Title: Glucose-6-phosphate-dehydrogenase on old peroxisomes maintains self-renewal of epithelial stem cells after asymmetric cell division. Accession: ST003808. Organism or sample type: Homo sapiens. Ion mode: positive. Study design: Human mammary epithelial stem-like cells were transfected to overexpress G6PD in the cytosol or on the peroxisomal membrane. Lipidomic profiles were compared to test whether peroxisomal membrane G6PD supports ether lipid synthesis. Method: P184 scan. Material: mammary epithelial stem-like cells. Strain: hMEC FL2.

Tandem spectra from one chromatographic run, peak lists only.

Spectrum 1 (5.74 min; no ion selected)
strong (>30%): 529.600 530.700 753.600
medium (5-30%): 460.200 531.600 532.400 590.300 650.500 664.400 704.500 732.400 732.900 758.800 760.700 761.300 762.100 786.900 800.000 813.800 946.500

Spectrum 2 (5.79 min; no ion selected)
strong (>30%): 529.300 760.400
medium (5-30%): 438.800 500.600 524.400 528.400 530.600 553.700 562.500 567.900 620.200 678.500 704.800 719.800 722.500 730.900 753.700 758.500 779.000 920.900

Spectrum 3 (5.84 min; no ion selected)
strong (>30%): 529.400 680.600 760.600
medium (5-30%): 462.700 498.200 530.500 620.400 623.500 666.300 672.600 684.200 694.500 704.400 719.600 731.000 734.000 758.800 772.600 788.700 896.500

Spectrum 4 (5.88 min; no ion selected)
strong (>30%): 408.700 529.600 530.400 594.300 650.600 666.800 679.300 680.600 694.500 704.500 708.400 722.500 735.600 746.900 760.800 766.700 786.700 788.900 800.900 826.700

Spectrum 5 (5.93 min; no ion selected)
strong (>30%): 529.600
medium (5-30%): 481.200 530.500 650.700 679.300 680.100 703.300 703.800 720.800 722.000 728.800 735.600 744.700 758.700 760.800 766.700 786.700 818.800 891.000 922.800

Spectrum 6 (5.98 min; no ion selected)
strong (>30%): 524.400 529.500 530.400 679.700 695.800 704.800 709.800 720.800 730.300 733.000 758.900 760.400 761.300 778.000 843.200
medium (5-30%): 638.000 664.300 719.600 734.400 759.900

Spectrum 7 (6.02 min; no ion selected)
strong (>30%): 529.300 530.400 735.500
medium (5-30%): 470.400 594.600 620.600 636.100 666.400 678.600 694.800 696.900 719.600 730.200 733.900 760.600 766.900 809.000 815.700 845.000 884.700

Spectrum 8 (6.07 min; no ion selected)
strong (>30%): 437.500 528.700 529.200 530.600 578.500 606.400 676.700 720.800 733.800 758.800 760.800 761.900 762.600 774.800 813.100 816.300
medium (5-30%): 621.300 703.600 708.700 759.600

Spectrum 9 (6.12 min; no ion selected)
strong (>30%): 529.600 760.700
medium (5-30%): 530.200 703.900 705.900 718.800 720.000 721.000 721.800 732.400 753.400 758.700 784.500 786.000 786.700 787.700 804.700 814.000 828.800 928.200

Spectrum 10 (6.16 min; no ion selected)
strong (>30%): 529.600 707.100 709.200 720.700 721.800 732.600 733.300 733.800 747.400 760.800 790.700 801.000
medium (5-30%): 679.800 704.600 719.600 734.700 748.400 761.500 793.000 841.600

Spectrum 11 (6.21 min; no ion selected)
strong (>30%): 529.700 530.700 733.800 758.700
medium (5-30%): 554.800 579.900 636.600 678.200 679.500 704.700 720.300 720.900 722.700 746.800 756.500 760.900 783.600 784.400 787.800 845.200

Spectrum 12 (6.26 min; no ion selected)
strong (>30%): 529.300 529.800 733.700 734.900 758.700 760.800 787.300
medium (5-30%): 510.500 528.400 530.600 679.600 730.600 745.000 746.900 747.400 748.700 749.600 787.900 789.900 813.900
